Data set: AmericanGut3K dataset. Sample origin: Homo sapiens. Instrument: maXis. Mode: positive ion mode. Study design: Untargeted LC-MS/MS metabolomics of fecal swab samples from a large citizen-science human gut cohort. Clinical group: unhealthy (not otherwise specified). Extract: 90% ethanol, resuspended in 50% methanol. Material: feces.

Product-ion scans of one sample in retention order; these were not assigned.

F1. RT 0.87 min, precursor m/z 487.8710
235.070 (100), 189.088 (34), 236.079 (28), 193.060 (11), 191.082 (9), 297.120 (7), 410.162 (7), 149.068 (6), 85.066 (6), 353.874 (5), 169.061 (5), 194.065 (5), 235.017 (5), 347.865 (5), 204.109 (5), 298.125 (4), 429.202 (4), 199.052 (4), 226.082 (4), 286.148 (4), 469.204 (3)

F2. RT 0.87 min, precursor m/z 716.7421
314.962 (100), 360.967 (35), 559.798 (34), 587.798 (19), 433.907 (19), 318.962 (18), 187.052 (17), 644.756 (17), 233.056 (14), 389.918 (13), 226.992 (12), 390.884 (12), 561.817 (12), 696.015 (12), 434.916 (11), 166.867 (11), 498.832 (11), 560.811 (10), 387.919 (10), 422.807 (10), 714.171 (10), 615.268 (10)

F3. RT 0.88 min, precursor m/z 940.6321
633.750 (100), 634.249 (23), 636.756 (21), 314.965 (19), 360.971 (15), 315.968 (14), 358.954 (14), 795.262 (13), 498.832 (11), 626.737 (11), 161.069 (10), 639.811 (9), 486.888 (8), 644.726 (8), 634.750 (8), 317.944 (8), 360.937 (8), 361.960 (8), 500.848 (7), 141.998 (7), 347.050 (7), 470.868 (7)

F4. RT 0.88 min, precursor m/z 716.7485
314.961 (100), 360.969 (68), 233.053 (41), 189.065 (39), 587.807 (23), 626.736 (17), 434.923 (17), 234.063 (16), 390.880 (15), 516.846 (15), 644.740 (14), 632.784 (14), 541.788 (13), 415.904 (13), 559.821 (12), 188.054 (12), 559.806 (12), 608.731 (12), 586.804 (11), 432.896 (11), 480.820 (11), 645.666 (11)

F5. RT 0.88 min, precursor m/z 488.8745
235.072 (100), 194.045 (12), 189.092 (12), 193.057 (10), 313.943 (8), 453.787 (7), 479.991 (7), 236.064 (6), 236.082 (6), 237.075 (6), 157.974 (5), 245.116 (5), 432.274 (5), 437.139 (5), 154.973 (4), 227.092 (4)

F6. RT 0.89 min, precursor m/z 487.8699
235.071 (100), 236.077 (22), 193.064 (11), 86.060 (11), 189.087 (11), 169.061 (11), 436.193 (10), 194.047 (10), 351.363 (9), 148.060 (8), 360.974 (7), 147.061 (6), 196.072 (6), 149.077 (6), 176.030 (6), 315.968 (6), 395.399 (5), 470.784 (5), 361.979 (5), 358.226 (5), 360.914 (4), 299.232 (4)

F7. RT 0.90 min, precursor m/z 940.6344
633.752 (100), 360.969 (25), 634.246 (22), 314.966 (22), 188.058 (18), 233.061 (18), 386.988 (17), 636.768 (11), 317.948 (11), 480.811 (11), 494.869 (11), 318.956 (10), 340.940 (8), 342.962 (8), 453.205 (8), 325.167 (7), 364.925 (7), 190.073 (7), 244.005 (7), 370.897 (7), 542.917 (7), 383.392 (6)

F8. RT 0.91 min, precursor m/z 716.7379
314.963 (100), 360.968 (66), 189.065 (32), 559.807 (31), 587.795 (25), 233.056 (19), 434.910 (19), 315.964 (16), 626.745 (15), 234.061 (12), 361.971 (12), 451.385 (12), 340.942 (12), 541.785 (12), 644.742 (11), 671.756 (11), 372.916 (11), 435.919 (11), 188.044 (11), 432.888 (11), 587.749 (11), 404.902 (10)

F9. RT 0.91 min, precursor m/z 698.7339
314.960 (100), 644.745 (23), 636.758 (13), 340.936 (11), 516.841 (11), 360.965 (10), 187.049 (8), 626.739 (8), 371.890 (7), 315.969 (6), 355.441 (6), 351.853 (6), 670.737 (6), 662.744 (5), 245.935 (5), 281.041 (5), 233.055 (5), 534.855 (5), 622.032 (5), 542.299 (4), 316.976 (4), 389.928 (4)

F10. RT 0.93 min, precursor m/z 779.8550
166.085 (100), 120.081 (30), 558.889 (19), 386.990 (13), 167.090 (11), 233.052 (11), 290.100 (11), 314.965 (9), 386.950 (9), 777.874 (8), 636.784 (8), 779.860 (8), 360.990 (8), 664.737 (7), 121.086 (7), 422.804 (7), 443.858 (7), 497.875 (6), 637.790 (6), 168.098 (6), 401.851 (6), 631.930 (6)

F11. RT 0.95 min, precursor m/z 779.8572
166.086 (100), 120.081 (23), 167.091 (20), 360.961 (8), 558.886 (3), 634.272 (3), 736.677 (3), 131.051 (2), 576.836 (2), 165.966 (2), 644.006 (2), 671.193 (2), 149.058 (2), 167.055 (2), 469.855 (2), 497.832 (2)

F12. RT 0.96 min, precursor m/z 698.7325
314.963 (100), 644.751 (31), 626.743 (16), 315.963 (16), 633.726 (12), 670.728 (12), 187.051 (11), 534.870 (10), 166.866 (9), 516.862 (8), 188.057 (8), 217.945 (7), 340.947 (7), 499.829 (7), 588.200 (7), 636.770 (6), 658.729 (6), 160.057 (6), 657.742 (6), 672.771 (6), 186.074 (5), 357.962 (5)

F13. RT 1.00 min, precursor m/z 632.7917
360.968 (100), 233.056 (47), 614.775 (9), 361.972 (9), 192.053 (9), 487.873 (8), 234.058 (7), 318.957 (7), 314.962 (4), 148.038 (2)

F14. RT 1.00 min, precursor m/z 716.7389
314.963 (100), 644.754 (55), 559.805 (41), 541.793 (36), 587.794 (31), 360.976 (27), 626.737 (24), 632.786 (22), 233.052 (21), 633.741 (18), 361.966 (17), 166.869 (15), 434.921 (15), 516.833 (14), 433.907 (13), 498.839 (13), 534.862 (12), 315.965 (11), 392.920 (11), 145.054 (11), 640.733 (11), 273.942 (10)

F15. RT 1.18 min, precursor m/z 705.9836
644.011 (100), 705.973 (44), 645.017 (17), 602.025 (14), 84.080 (13), 582.016 (12), 312.951 (12), 647.660 (10), 487.927 (9), 622.023 (9), 435.932 (8), 542.009 (8), 260.126 (8), 358.931 (7), 378.791 (7), 384.836 (7), 393.977 (7), 488.839 (7), 603.025 (7), 688.003 (6), 381.137 (6), 435.975 (6)

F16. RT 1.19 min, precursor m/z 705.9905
644.012 (100), 645.012 (18), 602.028 (13), 426.739 (11), 639.964 (11), 339.893 (10), 538.991 (10), 580.252 (9), 622.033 (9), 256.895 (8), 289.944 (8), 569.008 (8), 644.970 (8), 653.026 (7), 661.690 (7), 168.039 (6), 390.902 (6), 701.238 (6), 648.002 (6), 649.007 (6), 700.632 (6), 587.925 (5)

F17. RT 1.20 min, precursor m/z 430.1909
187.104 (100), 383.046 (88), 244.028 (50), 244.121 (47), 315.172 (47), 228.114 (41), 245.104 (36), 247.804 (34), 130.990 (32), 325.966 (32), 170.043 (30), 187.072 (28), 198.049 (28), 209.085 (27), 218.006 (27), 296.197 (27), 425.770 (27), 329.055 (26), 235.042 (24), 313.200 (24), 337.799 (23), 428.168 (23)

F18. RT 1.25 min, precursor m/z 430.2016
187.109 (100), 244.126 (52), 159.081 (42), 245.143 (37), 141.103 (27), 327.046 (26), 341.146 (25), 285.820 (25), 401.010 (20), 416.929 (20), 96.090 (20), 252.008 (19), 243.877 (18), 169.103 (17), 345.059 (17), 268.055 (16), 302.099 (16), 406.456 (16), 428.258 (16), 226.112 (15), 239.996 (15), 90.979 (14)

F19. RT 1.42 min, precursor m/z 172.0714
172.073 (100), 128.042 (33), 84.960 (16), 143.996 (15), 125.985 (10), 152.952 (8), 125.966 (7), 162.989 (6), 153.128 (5), 167.997 (5)

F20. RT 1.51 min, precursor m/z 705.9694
644.010 (100), 705.979 (53), 645.005 (17), 646.011 (14), 602.030 (8), 565.130 (8), 614.773 (7), 521.975 (6), 413.974 (6), 583.005 (6), 704.286 (5), 584.800 (5), 388.984 (5), 415.015 (5), 433.185 (5), 520.012 (5), 619.518 (5), 685.965 (5), 417.106 (5), 560.777 (5), 596.599 (5), 627.776 (5)

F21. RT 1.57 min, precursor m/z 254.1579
254.162 (100), 195.112 (73), 167.119 (11), 194.129 (9), 196.114 (8), 125.069 (6), 237.136 (3)

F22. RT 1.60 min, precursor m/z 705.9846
644.009 (100), 705.987 (61), 396.078 (13), 351.982 (12), 86.100 (10), 547.027 (9), 601.887 (8), 645.012 (8), 84.961 (7), 430.002 (7), 549.817 (7), 395.104 (7), 601.478 (7), 245.944 (6), 323.195 (6), 454.185 (6), 484.023 (6), 551.155 (6), 685.072 (6), 685.974 (6), 325.086 (5), 602.044 (5)

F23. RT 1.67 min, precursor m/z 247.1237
201.123 (100), 86.097 (38), 132.108 (24), 187.091 (12), 155.114 (11), 212.098 (11), 229.116 (11), 133.062 (10), 173.009 (9), 224.989 (9), 201.959 (9), 174.971 (8), 222.988 (8), 175.036 (7), 219.035 (6), 201.155 (6), 245.149 (6), 202.088 (5), 237.991 (5)

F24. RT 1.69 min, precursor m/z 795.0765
644.011 (100), 174.043 (20), 309.003 (14), 634.788 (14), 266.965 (11), 482.106 (10), 413.808 (9), 556.084 (9), 645.050 (9), 171.060 (8), 174.012 (8), 413.264 (8), 170.080 (8), 484.174 (7), 493.150 (7), 646.020 (7), 455.045 (7), 167.937 (6), 675.951 (6), 705.991 (6), 729.923 (6), 550.941 (6)

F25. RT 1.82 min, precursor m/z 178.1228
178.120 (100), 119.046 (11), 150.023 (7), 154.941 (6), 165.010 (4), 160.983 (4), 156.948 (4), 114.970 (4), 137.963 (3), 128.951 (3), 142.962 (3), 159.938 (3), 167.018 (2)

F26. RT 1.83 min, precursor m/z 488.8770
235.071 (100), 236.076 (25), 193.058 (17), 410.391 (7), 356.137 (7), 418.976 (6), 455.140 (6), 225.085 (6), 233.224 (5), 318.892 (5), 358.097 (5), 372.815 (5), 470.207 (5), 387.044 (5), 194.058 (5), 291.896 (5), 296.873 (4), 309.988 (4), 175.048 (4), 245.070 (4), 281.022 (4), 374.224 (4)

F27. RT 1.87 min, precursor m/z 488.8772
235.072 (100), 193.063 (20), 236.077 (16), 361.974 (7), 283.057 (6), 407.127 (6), 127.042 (5), 331.095 (5), 251.878 (5), 351.150 (4), 317.953 (4), 152.069 (4), 319.006 (4), 396.472 (4), 416.961 (4), 194.044 (3), 201.127 (3), 327.030 (3), 130.066 (3), 377.855 (3), 327.168 (3), 473.142 (3)

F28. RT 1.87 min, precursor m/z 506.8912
235.070 (100), 193.058 (21), 236.076 (13), 504.198 (7), 183.996 (6), 341.152 (6), 237.082 (6), 194.063 (6), 299.035 (5), 320.866 (5), 237.976 (5), 479.160 (5), 192.056 (5), 248.015 (5), 252.044 (5), 221.137 (5), 271.077 (5), 362.147 (5), 195.056 (4), 209.023 (4), 465.220 (4), 266.136 (4)

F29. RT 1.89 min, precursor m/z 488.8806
235.070 (100), 236.072 (18), 193.061 (15), 194.064 (5), 487.210 (4), 259.067 (4), 149.011 (3), 267.136 (3), 269.152 (3), 300.054 (3), 193.036 (3), 192.047 (3), 283.051 (2), 293.151 (2), 141.066 (2), 340.061 (2), 354.010 (2), 472.178 (2), 313.998 (2), 423.185 (2), 147.040 (2), 242.930 (2)

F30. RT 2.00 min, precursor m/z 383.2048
383.205 (100), 268.141 (30), 251.108 (13), 226.122 (12), 381.134 (12), 240.145 (11), 210.094 (10), 270.142 (9), 200.114 (8), 116.071 (8), 291.145 (8), 242.077 (8), 286.154 (7), 255.130 (7), 276.065 (7), 161.004 (7), 217.116 (7), 283.115 (7), 242.048 (6), 269.943 (6), 238.114 (6), 275.084 (6)

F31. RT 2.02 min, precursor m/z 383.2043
383.203 (100), 140.082 (15), 268.137 (14), 240.146 (13), 268.022 (13), 142.947 (12), 265.087 (12), 250.050 (11), 278.079 (11), 177.127 (11), 205.099 (11), 306.134 (10), 183.117 (9), 381.146 (9), 94.068 (9), 184.044 (9), 268.178 (9), 234.133 (9), 337.129 (9), 237.127 (8), 286.155 (8), 299.132 (8)

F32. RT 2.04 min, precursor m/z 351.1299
193.097 (100), 148.076 (52), 106.065 (38), 176.071 (21), 264.097 (19), 194.098 (14), 292.088 (13), 265.098 (9), 133.060 (8), 132.042 (6), 349.177 (6), 120.078 (5), 177.074 (5), 293.101 (4), 264.057 (4), 149.078 (3), 219.078 (3), 303.113 (3), 343.162 (3), 86.082 (3), 91.053 (3), 220.109 (3)

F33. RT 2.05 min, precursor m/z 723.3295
723.328 (100), 553.255 (52), 286.136 (23), 171.071 (16), 189.090 (13), 268.126 (12), 463.141 (12), 301.139 (12), 190.097 (11), 341.137 (11), 492.016 (10), 517.089 (10), 438.199 (10), 656.551 (9), 351.132 (9), 535.252 (9), 249.057 (9), 538.291 (9), 611.293 (9), 127.084 (8), 721.248 (8), 559.056 (8)

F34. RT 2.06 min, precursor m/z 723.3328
723.332 (100), 553.263 (43), 286.140 (39), 171.076 (19), 554.261 (15), 268.129 (12), 189.087 (9), 610.274 (9), 456.208 (9), 341.147 (5), 622.026 (5), 559.963 (5), 438.195 (5), 143.079 (4), 535.251 (4), 156.083 (4), 422.200 (4), 548.177 (4), 431.156 (4), 218.015 (4), 212.111 (4), 415.821 (4)

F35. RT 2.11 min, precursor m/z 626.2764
623.032 (100), 626.278 (29), 624.034 (27), 622.027 (12), 541.010 (11), 454.231 (11), 559.018 (5), 247.932 (5), 357.175 (4), 290.931 (4), 187.103 (4), 252.100 (4), 540.006 (3), 269.935 (3), 394.977 (3), 245.939 (3), 477.992 (3), 532.202 (3), 229.922 (3), 358.180 (3), 351.954 (3), 228.912 (3)

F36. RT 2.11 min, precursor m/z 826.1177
622.029 (100), 188.071 (28), 205.096 (20), 623.030 (16), 540.001 (7), 146.060 (6), 558.014 (4), 245.936 (4), 477.994 (3), 413.973 (3), 132.078 (2)

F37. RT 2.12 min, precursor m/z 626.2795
623.031 (100), 626.276 (38), 624.030 (21), 454.229 (11), 245.937 (7), 243.940 (7), 541.003 (6), 440.178 (4), 455.233 (4), 476.991 (4), 247.933 (4), 416.973 (3), 622.036 (3), 246.924 (3), 248.921 (3), 383.156 (3), 358.175 (3), 393.971 (3), 183.948 (3), 413.984 (3), 285.950 (2), 211.104 (2)

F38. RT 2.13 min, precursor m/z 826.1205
622.028 (100), 205.097 (32), 188.071 (29), 623.022 (11), 540.004 (7), 146.061 (6), 475.991 (6), 189.075 (5), 477.990 (4), 621.919 (4), 393.974 (3), 415.977 (3), 558.016 (2), 245.943 (2), 331.955 (2)

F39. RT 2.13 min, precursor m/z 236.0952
174.059 (100), 128.052 (100), 190.123 (74), 236.096 (48), 100.041 (23), 119.076 (21), 175.062 (21), 118.066 (13), 172.113 (12), 150.059 (8), 117.055 (6), 199.067 (6), 104.072 (6), 215.096 (5), 87.028 (5), 212.111 (5), 91.057 (5), 134.053 (5), 149.059 (5), 230.094 (5), 146.060 (4), 185.054 (4)

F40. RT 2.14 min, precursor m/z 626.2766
623.032 (100), 624.033 (25), 626.278 (20), 454.227 (10), 541.009 (5), 357.178 (5), 622.027 (5), 289.944 (4), 477.988 (4), 559.019 (4), 285.950 (4), 440.173 (3), 224.103 (3), 245.940 (3), 414.975 (3), 393.971 (3), 478.993 (3), 247.932 (2), 290.936 (2), 265.947 (2), 292.932 (2), 127.086 (2)

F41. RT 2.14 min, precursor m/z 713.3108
713.309 (100), 454.233 (16), 187.108 (15), 511.256 (12), 528.214 (11), 185.056 (10), 357.178 (9), 286.147 (8), 268.130 (7), 169.065 (7), 510.227 (7), 357.144 (6), 598.702 (6), 260.128 (6), 196.108 (5), 285.127 (5), 270.048 (5), 512.257 (5), 469.111 (5), 292.164 (5), 269.140 (5), 351.142 (5)

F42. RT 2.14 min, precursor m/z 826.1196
622.029 (100), 188.071 (27), 205.098 (27), 623.030 (11), 540.003 (5), 189.073 (4), 206.103 (3), 146.061 (3), 624.035 (2), 558.018 (2), 289.944 (2)

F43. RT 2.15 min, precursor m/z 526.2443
526.245 (100), 432.207 (15), 329.157 (12), 499.229 (12), 286.143 (10), 155.082 (9), 268.133 (9), 189.085 (9), 301.164 (9), 381.147 (7), 500.230 (7), 213.124 (5), 524.281 (5), 434.759 (5), 459.730 (5), 224.134 (5), 384.206 (5), 197.126 (5), 217.049 (5), 383.675 (5), 115.088 (5), 143.079 (5)

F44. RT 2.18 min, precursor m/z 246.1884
114.091 (100), 228.159 (82), 132.101 (44), 246.189 (32), 227.176 (21), 96.079 (6), 115.092 (6), 229.166 (6), 79.053 (4), 209.165 (4), 230.167 (3), 133.101 (3)

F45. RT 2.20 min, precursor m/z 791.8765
172.133 (100), 791.878 (44), 558.886 (32), 572.903 (24), 299.915 (21), 317.925 (18), 527.865 (18), 154.122 (17), 372.970 (15), 686.799 (10), 531.902 (10), 413.974 (10), 773.861 (9), 423.798 (8), 173.137 (8), 444.994 (7), 541.882 (7), 137.092 (7), 545.911 (5), 425.820 (5), 573.907 (5), 563.893 (4)

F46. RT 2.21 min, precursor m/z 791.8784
172.132 (100), 791.877 (25), 154.122 (15), 572.905 (12), 558.887 (12), 317.926 (12), 299.915 (11), 173.137 (9), 527.862 (8), 545.916 (8), 372.972 (6), 541.884 (5), 386.981 (5), 423.793 (5), 531.898 (5), 573.903 (4), 413.973 (4), 700.811 (4), 137.096 (3), 773.868 (3), 622.029 (3), 686.802 (3)

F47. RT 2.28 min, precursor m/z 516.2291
516.233 (100), 215.138 (65), 272.162 (58), 155.082 (35), 216.145 (22), 127.089 (19), 199.070 (15), 303.102 (14), 403.190 (14), 273.156 (13), 500.228 (13), 217.085 (13), 130.048 (12), 174.055 (11), 154.129 (11), 172.057 (11), 172.137 (10), 458.035 (10), 440.686 (10), 258.934 (10), 376.147 (9), 165.081 (9)

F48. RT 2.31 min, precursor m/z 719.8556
614.774 (100), 628.800 (92), 719.852 (65), 512.755 (45), 701.841 (25), 615.779 (24), 413.864 (20), 532.929 (17), 497.734 (17), 385.848 (16), 383.857 (16), 384.826 (14), 486.858 (14), 289.914 (14), 370.830 (13), 374.980 (13), 243.926 (12), 310.070 (12), 437.174 (12), 547.084 (11), 623.667 (11), 356.973 (11)

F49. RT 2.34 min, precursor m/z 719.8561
719.852 (100), 628.789 (95), 614.771 (73), 469.733 (19), 701.855 (19), 512.749 (17), 615.774 (17), 385.834 (16), 314.955 (15), 525.723 (14), 629.795 (12), 497.733 (11), 541.728 (11), 413.801 (11), 346.992 (10), 431.234 (10), 532.928 (10), 370.835 (9), 371.847 (9), 169.110 (8), 485.759 (8), 382.851 (8)

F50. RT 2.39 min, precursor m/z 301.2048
283.175 (100), 133.085 (26), 89.059 (23), 177.112 (16), 284.179 (14)

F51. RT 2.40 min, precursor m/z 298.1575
283.175 (100), 133.086 (31), 89.058 (27), 177.111 (16), 103.039 (14), 195.123 (7), 279.141 (5), 131.068 (5), 87.046 (4), 86.098 (4), 251.152 (4), 221.136 (4), 175.095 (4), 269.158 (3), 147.062 (3), 265.158 (2), 239.152 (2), 283.053 (2), 252.149 (2), 298.156 (2)

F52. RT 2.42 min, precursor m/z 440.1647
440.161 (100), 213.124 (40), 312.150 (9), 383.134 (8), 116.071 (7), 239.100 (7), 166.106 (7), 275.997 (7), 81.037 (7), 324.156 (7), 280.136 (7), 337.095 (7), 120.082 (7), 130.063 (7), 284.166 (6), 413.160 (6), 438.231 (6), 142.087 (6), 222.042 (6), 241.929 (6), 110.066 (6), 233.147 (6)

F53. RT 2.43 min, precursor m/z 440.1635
440.164 (100), 324.152 (14), 424.213 (14), 418.417 (10), 310.096 (10), 383.145 (9), 325.157 (8), 438.243 (8), 438.139 (7), 254.114 (7), 281.849 (7), 438.183 (6), 136.074 (6), 275.057 (6), 314.808 (6), 116.071 (6), 240.124 (6), 143.119 (6), 255.094 (6), 260.917 (6), 213.120 (6), 322.131 (6)

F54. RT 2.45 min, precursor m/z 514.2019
514.209 (100), 261.109 (75), 160.059 (68), 511.238 (57), 349.186 (31), 132.063 (25), 280.120 (25), 512.250 (19), 229.119 (13), 375.091 (13), 247.159 (12), 476.140 (11), 114.051 (11), 169.139 (11), 271.109 (11), 382.153 (11), 155.080 (10), 162.055 (10), 229.047 (10), 233.073 (10), 159.072 (10), 262.109 (10)

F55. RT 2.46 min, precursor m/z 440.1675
213.120 (100), 239.095 (95), 106.065 (76), 383.152 (60), 86.098 (58), 438.128 (55), 155.117 (53), 254.088 (53), 89.051 (52), 191.031 (50), 245.072 (50), 278.065 (50), 418.000 (48), 438.232 (47), 90.056 (44), 129.022 (42), 211.069 (42), 280.131 (42), 346.026 (40), 199.034 (39), 415.204 (39), 184.105 (37)

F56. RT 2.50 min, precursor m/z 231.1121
158.095 (100), 231.115 (84), 214.085 (34), 143.074 (19), 188.069 (18), 159.101 (14), 168.076 (11), 146.060 (9), 144.080 (6), 157.089 (6), 130.066 (6), 212.135 (5), 132.067 (5), 214.055 (5), 131.076 (5), 117.070 (4), 184.056 (4), 196.128 (4), 156.112 (4), 167.076 (4), 88.948 (4), 154.066 (4)

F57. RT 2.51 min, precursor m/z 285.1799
285.184 (100), 223.142 (97), 123.094 (16), 129.062 (16), 243.051 (13), 234.043 (13), 251.097 (11), 209.090 (11), 141.050 (10), 109.079 (10), 122.091 (10), 131.972 (10), 216.086 (10), 281.923 (10), 206.083 (9), 110.998 (9), 122.057 (9), 124.093 (9), 133.073 (9), 226.228 (9), 239.148 (9), 277.137 (9)

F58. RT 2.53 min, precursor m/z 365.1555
365.160 (100), 363.162 (24), 356.658 (4), 136.076 (4), 133.070 (4), 336.215 (3), 165.975 (2), 114.875 (2), 338.198 (2), 95.052 (2), 145.109 (2), 191.115 (2), 271.167 (2), 97.990 (2), 265.746 (2), 297.109 (2), 333.658 (2), 180.139 (2), 243.017 (2), 345.188 (2), 160.041 (2), 330.033 (2)

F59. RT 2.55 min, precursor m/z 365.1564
363.162 (100), 365.157 (78), 305.157 (17), 306.158 (6), 132.064 (5), 182.082 (4), 183.073 (4), 157.074 (3), 253.022 (2), 329.048 (2), 86.095 (2)

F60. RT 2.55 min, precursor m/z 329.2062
133.085 (100), 89.059 (95), 327.201 (91), 177.111 (43), 221.137 (13), 239.148 (11), 283.174 (9), 134.090 (9), 90.063 (9), 178.113 (6), 329.204 (6), 151.095 (4), 195.122 (4), 240.151 (3), 107.070 (3), 265.163 (2), 270.125 (2), 87.047 (2)

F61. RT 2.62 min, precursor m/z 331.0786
171.988 (100), 331.076 (84), 213.998 (75), 285.074 (19), 314.048 (16), 116.071 (15), 270.061 (13), 173.985 (13), 207.128 (10), 215.001 (9), 268.042 (9), 327.051 (7), 293.049 (6), 286.137 (6), 215.996 (6), 174.989 (6), 266.145 (5), 170.054 (5), 173.100 (5), 222.057 (5), 326.180 (5), 124.075 (5)

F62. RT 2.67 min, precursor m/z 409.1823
409.184 (100), 407.187 (19), 170.058 (2), 321.079 (2), 172.136 (2), 324.140 (2), 250.051 (2), 310.107 (2), 328.019 (2), 312.169 (2), 127.059 (2), 161.072 (2), 270.916 (2), 213.080 (2), 160.045 (2), 280.109 (2), 346.291 (2), 241.126 (2), 124.013 (1), 314.171 (1), 132.102 (1), 138.079 (1)

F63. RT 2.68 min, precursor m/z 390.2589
371.227 (100), 89.060 (38), 133.086 (35), 372.231 (24), 177.112 (20), 388.255 (16), 221.137 (5), 373.234 (4), 327.200 (4), 283.176 (3), 134.089 (2), 178.114 (2)
